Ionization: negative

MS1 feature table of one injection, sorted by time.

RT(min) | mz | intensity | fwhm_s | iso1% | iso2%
5.29 | 941.187 | 3.5e1 | 5 | - | -
5.29 | 460.086 | 3.3e1 | 3 | - | -
5.29 | 1222.363 | 1.1e1 | 3 | - | -
5.30 | 542.055 | 6.2e1 | 3 | - | -
5.30 | 745.306 | 5.6e1 | 5 | - | -
5.30 | 532.068 | 4.8e1 | 4 | - | -
5.30 | 414.093 | 3.8e1 | 5 | - | -
5.30 | 465.411 | 2.5e1 | 3 | - | -
5.30 | 949.156 | 2.4e1 | 4 | - | -
5.30 | 628.994 | 1.8e1 | 3 | - | -
5.31 | 515.018 | 5.2e1 | 5 | - | -
5.31 | 516.004 | 1.5e1 | 3 | - | -
5.32 | 102.953 | 2.3e1 | 8 | - | -
5.32 | 179.068 | 9.1e0 | 3 | - | -
5.33 | 623.172 | 2.4e1 | 3 | - | -
5.34 | 577.015 | 5.1e1 | 2 | - | -
5.34 | 782.290 | 2.5e1 | 4 | - | -
5.34 | 371.117 | 7.1e0 | 3 | - | -
5.35 | 777.340 | 5.8e1 | 3 | 49 | -
5.35 | 823.322 | 5.3e1 | 3 | - | -
5.35 | 759.255 | 4.8e1 | 12 | 64 | -
5.35 | 875.267 | 4.1e1 | 4 | - | -
5.35 | 146.943 | 1.5e1 | 5 | - | -
5.35 | 874.237 | 1.4e1 | 5 | - | -
5.36 | 468.040 | 2.9e1 | 4 | - | -
5.36 | 427.118 | 2.4e1 | 6 | - | -
5.36 | 851.300 | 1.1e1 | 5 | - | -
5.37 | 117.935 | 1.6e1 | 6 | - | -
5.37 | 635.204 | 1.1e1 | 5 | - | -
5.37 | 583.072 | 9.1e0 | 4 | - | -
5.38 | 704.264 | 4.2e1 | 4 | - | -
5.38 | 558.221 | 3.3e1 | 3 | - | -
5.39 | 134.989 | 1.1e1 | 6 | - | -
5.40 | 799.218 | 6.1e1 | 5 | 57 | -
5.40 | 853.335 | 1.1e1 | 3 | - | -
5.41 | 758.231 | 2.4e1 | 3 | - | -
5.41 | 206.979 | 1.9e1 | 2 | - | -
5.42 | 757.241 | 4.7e1 | 4 | - | -
5.42 | 115.923 | 2.3e1 | 18 | - | -
5.42 | 699.263 | 1.9e1 | 6 | - | -
5.42 | 676.246 | 1.3e1 | 5 | - | -
5.43 | 977.346 | 1.7e1 | 4 | - | -
5.44 | 639.162 | 6.1e1 | 5 | - | -
5.44 | 808.023 | 4.1e1 | 5 | - | -
5.44 | 295.092 | 3.5e1 | 3 | - | -
5.44 | 623.171 | 3.4e1 | 3 | - | -
5.44 | 205.054 | 3.1e1 | 5 | - | -
5.44 | 1183.389 | 3.0e1 | 3 | 43 | -
5.44 | 696.111 | 2.4e1 | 3 | - | -
5.45 | 708.116 | 6.5e1 | 4 | - | -
5.45 | 717.097 | 4.8e1 | 5 | - | -
5.45 | 607.161 | 4.4e1 | 4 | - | -
5.45 | 762.038 | 2.3e1 | 5 | - | -
5.45 | 791.033 | 2.2e1 | 5 | - | -
5.45 | 825.081 | 1.6e1 | 3 | - | -
5.45 | 590.160 | 5.1e1 | 3 | - | -
5.45 | 535.319 | 3.9e1 | 11 | - | -
5.45 | 607.148 | 3.8e1 | 6 | - | -
5.45 | 592.782 | 3.3e1 | 5 | - | -
5.45 | 224.066 | 1.2e1 | 5 | - | -
5.45 | 622.153 | 9.1e0 | 4 | - | -
5.45 | 704.103 | 8.2e0 | 5 | - | -
5.46 | 695.099 | 5.5e1 | 5 | - | -
5.46 | 678.134 | 4.2e1 | 3 | 69 | -
5.46 | 277.078 | 3.3e1 | 2 | - | -
5.46 | 739.087 | 1.8e1 | 4 | - | -
5.46 | 711.122 | 1.3e1 | 6 | - | -
5.47 | 742.076 | 2.2e1 | 4 | - | -
5.48 | 660.268 | 2.5e1 | 3 | - | -
5.48 | 875.262 | 2.4e1 | 5 | - | -
5.48 | 788.248 | 1.5e1 | 7 | - | -
5.48 | 721.096 | 1.1e1 | 4 | - | -
5.49 | 387.150 | 2.8e1 | 4 | - | -
5.49 | 956.342 | 7.1e0 | 3 | - | -
5.52 | 125.101 | 2.1e1 | 4 | - | -
5.52 | 457.271 | 1.2e1 | 3 | - | -
5.53 | 187.103 | 4.1e1 | 4 | - | -
5.53 | 112.991 | 1.0e1 | 11 | - | -
5.54 | 683.365 | 9.9e0 | 2 | - | -
5.54 | 502.178 | 8.7e0 | 5 | - | -
5.55 | 501.168 | 3.8e1 | 4 | - | -
5.55 | 825.319 | 2.2e1 | 6 | - | -
5.55 | 537.334 | 1.4e1 | 7 | - | -
5.55 | 869.337 | 1.2e1 | 3 | - | -
5.55 | 554.079 | 1.1e1 | 5 | - | -
5.55 | 842.337 | 9.1e0 | 3 | - | -
5.56 | 223.069 | 3.8e1 | 5 | - | -
5.56 | 717.124 | 9.3e0 | 4 | - | -
5.56 | 775.293 | 1.5e1 | 2 | - | -
5.56 | 594.186 | 1.2e1 | 5 | - | -
5.57 | 757.245 | 7.1e1 | 8 | 47 | -
5.57 | 257.134 | 2.1e1 | 4 | - | -
5.59 | 173.878 | 1.3e1 | 10 | - | -
5.60 | 677.135 | 5.7e1 | 14 | - | -
5.60 | 732.069 | 8.1e0 | 6 | - | -
5.61 | 490.100 | 2.3e1 | 4 | - | -
5.61 | 736.108 | 2.3e1 | 4 | - | -
5.61 | 837.334 | 2.0e1 | 8 | - | -
5.62 | 100.939 | 1.7e1 | 4 | - | -
5.62 | 183.017 | 1.7e1 | 17 | - | -
5.63 | 462.087 | 1.0e1 | 4 | - | -
5.64 | 118.997 | 1.2e1 | 8 | - | -
5.66 | 523.354 | 3.5e1 | 6 | - | -
5.66 | 779.304 | 1.1e1 | 5 | - | -
5.67 | 486.093 | 4.2e1 | 5 | - | -
5.67 | 577.156 | 3.7e1 | 5 | - | -
5.67 | 387.171 | 4.6e1 | 5 | - | -
5.67 | 137.012 | 4.3e1 | 37 | - | -
5.67 | 146.945 | 1.7e1 | 5 | - | -
5.67 | 145.934 | 1.6e1 | 4 | - | -
5.67 | 717.108 | 1.1e1 | 5 | - | -
5.68 | 745.273 | 3.2e1 | 4 | - | -
5.68 | 102.952 | 3.1e1 | 32 | - | -
5.68 | 162.983 | 1.4e1 | 4 | - | -
5.68 | 819.255 | 1.2e1 | 4 | - | -
5.69 | 181.124 | 3.0e1 | 5 | - | -
5.69 | 544.163 | 2.4e1 | 6 | - | -
5.69 | 217.868 | 9.1e0 | 4 | - | -
5.72 | 575.141 | 3.6e1 | 5 | - | -
5.72 | 206.974 | 1.5e1 | 5 | - | -
5.73 | 543.177 | 7.7e1 | 7 | - | -
5.73 | 521.332 | 3.7e1 | 8 | - | -
5.73 | 492.105 | 7.0e1 | 5 | - | -
5.73 | 587.167 | 2.6e1 | 6 | - | -
5.73 | 103.924 | 1.3e1 | 4 | - | -
5.74 | 853.029 | 5.0e1 | 5 | - | -
5.74 | 510.096 | 2.6e1 | 6 | - | -
5.74 | 493.117 | 2.1e1 | 4 | - | -
5.74 | 578.159 | 1.6e1 | 8 | - | -
5.74 | 663.266 | 1.3e1 | 4 | - | -
5.75 | 733.106 | 3.6e1 | 6 | - | -
5.75 | 462.091 | 1.8e1 | 4 | - | -
5.75 | 133.020 | 1.0e1 | 7 | - | -
5.76 | 613.161 | 7.8e1 | 4 | - | -
5.76 | 707.139 | 6.7e1 | 5 | - | -
5.76 | 577.164 | 6.2e1 | 5 | - | -
5.76 | 1183.361 | 4.5e1 | 4 | - | -
5.76 | 732.093 | 4.5e1 | 5 | - | -
5.76 | 590.170 | 4.1e1 | 2 | - | -
5.76 | 623.165 | 3.4e1 | 5 | - | -
5.76 | 709.113 | 2.6e1 | 3 | - | -
5.76 | 839.042 | 1.5e1 | 5 | - | -
5.76 | 792.998 | 1.2e1 | 3 | - | -
5.76 | 841.007 | 1.0e1 | 4 | - | -
5.77 | 717.105 | 5.6e1 | 6 | 54 | -
5.77 | 786.067 | 2.2e1 | 5 | - | -
5.77 | 205.050 | 2.0e1 | 6 | - | -
5.77 | 608.173 | 1.4e1 | 5 | - | -
5.77 | 849.034 | 9.1e0 | 3 | - | -
5.77 | 117.936 | 8.8e0 | 5 | - | -
5.78 | 206.979 | 1.7e1 | 3 | - | -
5.78 | 678.140 | 2.0e1 | 8 | - | -
5.78 | 839.330 | 1.7e1 | 4 | - | -
5.78 | 706.098 | 1.0e1 | 4 | - | -
5.79 | 146.936 | 9.3e0 | 4 | - | -
5.80 | 115.924 | 3.2e1 | 5 | - | -
5.80 | 592.677 | 1.9e1 | 3 | - | -
5.80 | 179.107 | 1.2e1 | 6 | - | -
5.80 | 173.875 | 1.1e1 | 4 | - | -
5.81 | 677.127 | 3.4e1 | 3 | - | -
5.81 | 779.323 | 1.8e1 | 6 | - | -
5.81 | 727.073 | 8.2e0 | 4 | - | -
5.82 | 745.287 | 1.9e1 | 4 | - | -
5.82 | 577.317 | 1.2e1 | 9 | - | -
5.82 | 945.259 | 9.1e0 | 6 | - | -
5.84 | 206.978 | 1.7e1 | 5 | - | -
5.84 | 112.989 | 7.1e0 | 3 | - | -
5.84 | 102.954 | 2.6e1 | 7 | - | -
5.84 | 801.240 | 1.3e1 | 5 | - | -
5.85 | 523.351 | 4.1e1 | 3 | - | -
5.87 | 190.924 | 7.6e0 | 4 | - | -
5.87 | 807.277 | 7.3e0 | 4 | - | -
5.88 | 146.942 | 1.7e1 | 11 | - | -
5.88 | 893.336 | 8.1e0 | 5 | - | -
5.89 | 690.095 | 1.9e1 | 4 | - | -
5.89 | 178.981 | 1.6e1 | 6 | - | -
5.89 | 101.940 | 8.1e0 | 6 | - | -
5.90 | 117.932 | 1.6e1 | 6 | - | -
5.91 | 103.923 | 2.0e1 | 9 | - | -
5.91 | 757.236 | 1.7e1 | 5 | - | -
5.92 | 593.152 | 2.4e1 | 6 | - | -
5.92 | 134.990 | 1.8e1 | 9 | - | -
5.94 | 851.344 | 6.1e1 | 4 | 53 | -
5.94 | 787.247 | 2.9e1 | 5 | - | -
5.94 | 883.330 | 1.6e1 | 3 | - | -
5.94 | 521.138 | 9.1e0 | 5 | - | -
5.94 | 617.266 | 1.2e1 | 6 | - | -
5.94 | 383.114 | 1.1e1 | 5 | - | -
5.94 | 893.341 | 8.1e0 | 3 | - | -
5.95 | 519.321 | 7.8e1 | 10 | 31 | -
5.95 | 835.347 | 6.1e1 | 7 | - | -
5.95 | 521.338 | 6.0e1 | 12 | 42 | -
5.95 | 430.122 | 3.3e1 | 3 | - | -
5.96 | 961.288 | 2.1e1 | 5 | - | -
6.00 | 223.069 | 1.5e1 | 6 | - | -
6.00 | 476.894 | 3.3e1 | 4 | - | -
6.01 | 495.105 | 7.3e1 | 5 | - | -
6.01 | 546.082 | 6.6e1 | 5 | - | -
6.01 | 1022.146 | 5.8e1 | 6 | - | -
6.01 | 991.195 | 4.2e1 | 5 | - | -
6.01 | 534.043 | 4.0e1 | 5 | - | -
6.01 | 1000.276 | 3.8e1 | 3 | - | -
6.01 | 873.272 | 3.8e1 | 4 | 34 | -
6.01 | 1011.139 | 3.8e1 | 5 | - | -
6.01 | 558.068 | 3.0e1 | 5 | - | -
6.01 | 152.899 | 2.8e1 | 4 | - | -
6.01 | 875.238 | 1.2e1 | 5 | - | -
6.02 | 969.223 | 7.2e1 | 4 | - | -
6.02 | 591.020 | 5.0e1 | 3 | - | -
6.02 | 993.194 | 3.4e1 | 3 | - | -
6.02 | 475.273 | 3.4e1 | 4 | - | -
6.02 | 444.105 | 3.0e1 | 3 | - | -
6.02 | 564.062 | 1.3e1 | 5 | - | -
6.03 | 341.109 | 4.8e1 | 5 | - | -
6.03 | 518.085 | 4.7e1 | 4 | - | -
6.03 | 479.600 | 4.6e1 | 3 | - | -
6.03 | 474.099 | 4.3e1 | 4 | - | -
6.03 | 978.192 | 2.9e1 | 5 | - | -
6.03 | 481.409 | 2.1e1 | 4 | - | -
6.03 | 600.979 | 1.1e1 | 3 | - | -
6.04 | 496.097 | 5.4e1 | 6 | - | -
6.04 | 479.810 | 3.2e1 | 5 | - | -
6.04 | 560.074 | 2.3e1 | 6 | - | -
6.04 | 1004.179 | 1.8e1 | 5 | - | -
6.04 | 533.042 | 1.8e1 | 6 | - | -
6.05 | 353.107 | 7.0e1 | 6 | - | -
6.05 | 476.330 | 3.8e1 | 4 | - | -
6.05 | 371.116 | 3.8e1 | 4 | - | -
6.05 | 586.047 | 2.7e1 | 6 | - | -
6.05 | 530.028 | 2.3e1 | 6 | - | -
6.05 | 562.078 | 1.6e1 | 6 | - | -
6.05 | 117.930 | 1.7e1 | 6 | - | -
6.05 | 133.017 | 1.3e1 | 9 | - | -
6.06 | 100.932 | 1.0e1 | 7 | - | -
6.06 | 626.010 | 7.1e0 | 5 | - | -
6.08 | 430.125 | 5.8e1 | 5 | - | -
6.08 | 593.012 | 2.1e1 | 4 | - | -
6.08 | 806.328 | 1.4e1 | 6 | - | -
6.09 | 757.280 | 9.1e0 | 4 | - | -
6.10 | 223.065 | 2.3e1 | 5 | - | -
6.10 | 103.923 | 1.1e1 | 2 | - | -
6.11 | 102.951 | 2.7e1 | 4 | - | -
6.11 | 691.086 | 2.6e1 | 4 | - | -
6.13 | 206.975 | 1.9e1 | 4 | - | -
6.14 | 429.182 | 2.8e1 | 5 | - | -
6.14 | 100.939 | 1.7e1 | 5 | - | -
6.14 | 162.985 | 1.5e1 | 12 | - | -
6.14 | 732.103 | 7.1e0 | 4 | - | -
6.15 | 522.114 | 3.5e1 | 5 | - | -
6.15 | 103.926 | 1.1e1 | 4 | - | -
6.16 | 103.920 | 1.4e1 | 5 | - | -
6.16 | 713.222 | 1.2e1 | 4 | - | -
6.16 | 787.274 | 1.2e1 | 4 | - | -
6.17 | 112.989 | 1.4e1 | 4 | - | -
6.18 | 100.931 | 1.3e1 | 3 | - | -
6.19 | 690.090 | 6.6e1 | 7 | - | -
6.19 | 522.335 | 1.1e1 | 4 | - | -
6.20 | 679.143 | 1.0e1 | 6 | - | -
6.21 | 691.103 | 6.1e1 | 8 | 41 | -
6.21 | 736.093 | 5.4e1 | 7 | - | -
6.21 | 805.288 | 7.8e0 | 6 | - | -
6.22 | 223.066 | 3.0e1 | 8 | - | -
6.22 | 183.018 | 1.6e1 | 6 | - | -
6.22 | 118.996 | 1.1e1 | 11 | - | -
6.22 | 145.931 | 1.3e1 | 5 | - | -
6.23 | 134.988 | 1.1e1 | 5 | - | -
6.24 | 146.938 | 1.5e1 | 4 | - | -
6.25 | 732.117 | 1.0e1 | 3 | - | -
6.26 | 522.344 | 1.1e1 | 5 | - | -
6.27 | 101.946 | 1.1e1 | 6 | - | -
6.27 | 807.356 | 1.0e1 | 4 | - | -
6.27 | 223.062 | 2.3e1 | 5 | - | -
6.27 | 117.933 | 1.7e1 | 8 | - | -
6.28 | 594.187 | 1.3e1 | 4 | - | -
6.28 | 590.158 | 1.2e1 | 4 | - | -
6.30 | 190.930 | 1.1e1 | 10 | - | -
6.31 | 520.322 | 5.2e1 | 7 | - | -
6.33 | 137.012 | 4.5e1 | 31 | - | -
6.33 | 174.881 | 1.6e1 | 7 | - | -
6.33 | 1183.356 | 7.1e0 | 6 | - | -
6.34 | 521.337 | 2.3e1 | 4 | - | -
6.34 | 573.145 | 7.1e0 | 4 | - | -
6.35 | 100.937 | 1.5e1 | 7 | - | -
6.36 | 492.107 | 3.4e1 | 9 | - | -
6.36 | 439.041 | 2.4e1 | 2 | - | -
6.36 | 134.991 | 1.2e1 | 9 | - | -
6.37 | 509.948 | 1.2e1 | 5 | - | -
6.38 | 179.110 | 5.2e1 | 8 | - | -
6.38 | 438.027 | 4.0e1 | 6 | - | -
6.38 | 135.124 | 1.6e1 | 4 | - | -
6.38 | 133.016 | 1.1e1 | 3 | - | -
6.38 | 115.003 | 9.1e0 | 5 | - | -
6.38 | 162.987 | 2.0e1 | 4 | - | -
6.40 | 146.941 | 2.7e1 | 5 | - | -
6.40 | 185.040 | 2.6e1 | 5 | - | -
6.41 | 145.936 | 1.5e1 | 11 | - | -
6.42 | 393.035 | 1.4e1 | 4 | - | -
6.44 | 206.980 | 2.3e1 | 7 | - | -
6.44 | 577.334 | 7.1e0 | 4 | - | -
6.44 | 178.980 | 1.4e1 | 12 | - | -
6.44 | 162.905 | 8.5e0 | 5 | - | -
6.47 | 100.934 | 2.1e1 | 5 | - | -
6.47 | 162.987 | 1.4e1 | 4 | - | -
6.47 | 173.873 | 1.2e1 | 3 | - | -
6.47 | 118.995 | 1.0e1 | 7 | - | -
6.49 | 667.392 | 1.6e1 | 5 | - | -
6.50 | 144.921 | 1.1e1 | 3 | - | -
6.51 | 623.203 | 2.7e1 | 5 | - | -
6.51 | 134.994 | 1.6e1 | 5 | - | -
6.51 | 114.935 | 1.2e1 | 7 | - | -
6.51 | 449.198 | 7.1e0 | 6 | - | -
6.52 | 492.103 | 2.2e1 | 4 | - | -
6.53 | 478.125 | 7.8e1 | 8 | - | -
6.53 | 102.951 | 3.9e1 | 28 | - | -
6.54 | 501.314 | 8.1e0 | 4 | - | -
6.55 | 174.882 | 1.3e1 | 6 | - | -
6.55 | 480.123 | 1.2e1 | 6 | - | -
6.55 | 112.985 | 8.1e0 | 5 | - | -
6.55 | 235.929 | 7.1e0 | 7 | - | -
6.55 | 134.989 | 1.7e1 | 3 | - | -
6.55 | 605.365 | 1.7e1 | 8 | - | -
6.55 | 118.940 | 9.8e0 | 4 | - | -
6.56 | 603.344 | 2.1e1 | 5 | - | -
6.56 | 173.877 | 1.4e1 | 5 | - | -
6.59 | 173.872 | 1.3e1 | 4 | - | -
6.59 | 101.943 | 1.3e1 | 6 | - | -
6.59 | 225.115 | 9.1e0 | 5 | - | -
6.59 | 128.933 | 8.2e0 | 3 | - | -
6.60 | 677.139 | 1.5e1 | 3 | - | -
6.60 | 710.404 | 8.1e0 | 4 | - | -
6.61 | 117.931 | 2.1e1 | 16 | - | -
6.61 | 145.932 | 1.8e1 | 8 | - | -
6.61 | 135.123 | 7.1e0 | 5 | - | -
6.62 | 103.920 | 1.2e1 | 4 | - | -
6.64 | 183.021 | 1.9e1 | 3 | - | -
6.64 | 545.330 | 7.8e0 | 5 | - | -
6.65 | 178.985 | 1.5e1 | 4 | - | -
6.65 | 179.112 | 1.2e1 | 6 | - | -
6.65 | 469.782 | 7.3e0 | 5 | - | -
6.66 | 103.923 | 2.0e1 | 27 | - | -
6.66 | 114.940 | 9.1e0 | 4 | - | -
6.66 | 101.944 | 1.1e1 | 3 | - | -
6.66 | 228.169 | 1.0e1 | 8 | - | -
6.68 | 162.992 | 1.7e1 | 6 | - | -
6.68 | 125.928 | 8.1e0 | 4 | - | -
6.68 | 179.116 | 7.1e0 | 4 | - | -
6.69 | 145.936 | 2.2e1 | 8 | - | -
6.69 | 607.161 | 7.1e0 | 4 | - | -
6.70 | 100.935 | 1.9e1 | 16 | - | -
6.70 | 446.144 | 1.6e1 | 5 | - | -
6.71 | 206.979 | 2.3e1 | 3 | - | -
6.71 | 563.343 | 1.1e1 | 5 | - | -
6.71 | 112.988 | 1.2e1 | 10 | - | -
6.71 | 187.857 | 7.6e0 | 2 | - | -
6.72 | 190.927 | 1.5e1 | 16 | - | -
6.74 | 183.022 | 1.5e1 | 5 | - | -
6.74 | 114.940 | 1.3e1 | 3 | - | -
6.74 | 125.934 | 7.1e0 | 3 | - | -
6.76 | 190.933 | 1.6e1 | 6 | - | -
6.76 | 262.868 | 1.4e1 | 7 | - | -
6.76 | 118.934 | 7.1e0 | 7 | - | -
6.77 | 118.995 | 9.1e0 | 4 | - | -
6.78 | 144.925 | 1.3e1 | 4 | - | -
6.81 | 173.874 | 2.0e1 | 7 | - | -
6.81 | 783.222 | 1.4e1 | 6 | - | -
6.82 | 444.145 | 8.2e1 | 7 | - | -
6.82 | 751.428 | 1.0e1 | 6 | - | -
6.84 | 102.953 | 3.6e1 | 20 | - | -
6.84 | 206.980 | 2.9e1 | 5 | - | -
6.85 | 137.013 | 4.3e1 | 36 | - | -
6.85 | 145.929 | 2.0e1 | 4 | - | -
6.85 | 162.895 | 8.1e0 | 5 | - | -
6.85 | 543.325 | 6.4e0 | 5 | - | -
6.86 | 115.922 | 3.7e1 | 22 | - | -
6.86 | 100.936 | 1.8e1 | 6 | - | -
6.86 | 173.878 | 1.7e1 | 6 | - | -
6.88 | 146.944 | 2.2e1 | 3 | - | -
6.88 | 479.261 | 7.3e0 | 5 | - | -
6.88 | 210.956 | 6.6e0 | 3 | - | -
6.89 | 125.936 | 8.1e0 | 4 | - | -
6.90 | 100.933 | 2.1e1 | 3 | - | -
6.90 | 114.936 | 1.2e1 | 7 | - | -
6.91 | 144.925 | 2.1e1 | 12 | - | -
6.91 | 118.993 | 1.1e1 | 3 | - | -
6.92 | 118.931 | 7.4e0 | 3 | - | -
6.93 | 101.943 | 1.0e1 | 5 | - | -
6.94 | 117.933 | 2.8e1 | 4 | - | -
6.94 | 135.904 | 7.9e0 | 10 | - | -
6.96 | 183.015 | 1.3e1 | 4 | - | -
6.96 | 173.939 | 6.6e0 | 6 | - | -
6.97 | 146.941 | 3.0e1 | 8 | - | -
6.98 | 352.863 | 8.1e0 | 7 | - | -
6.98 | 263.877 | 7.1e0 | 3 | - | -
6.99 | 174.879 | 1.4e1 | 3 | - | -
7.00 | 117.928 | 1.3e1 | 5 | - | -
7.00 | 101.946 | 1.3e1 | 5 | - | -
7.00 | 543.309 | 7.1e0 | 3 | - | -
7.01 | 115.922 | 3.8e1 | 6 | - | -
7.01 | 178.982 | 1.3e1 | 10 | - | -
7.01 | 112.987 | 8.1e0 | 4 | - | -
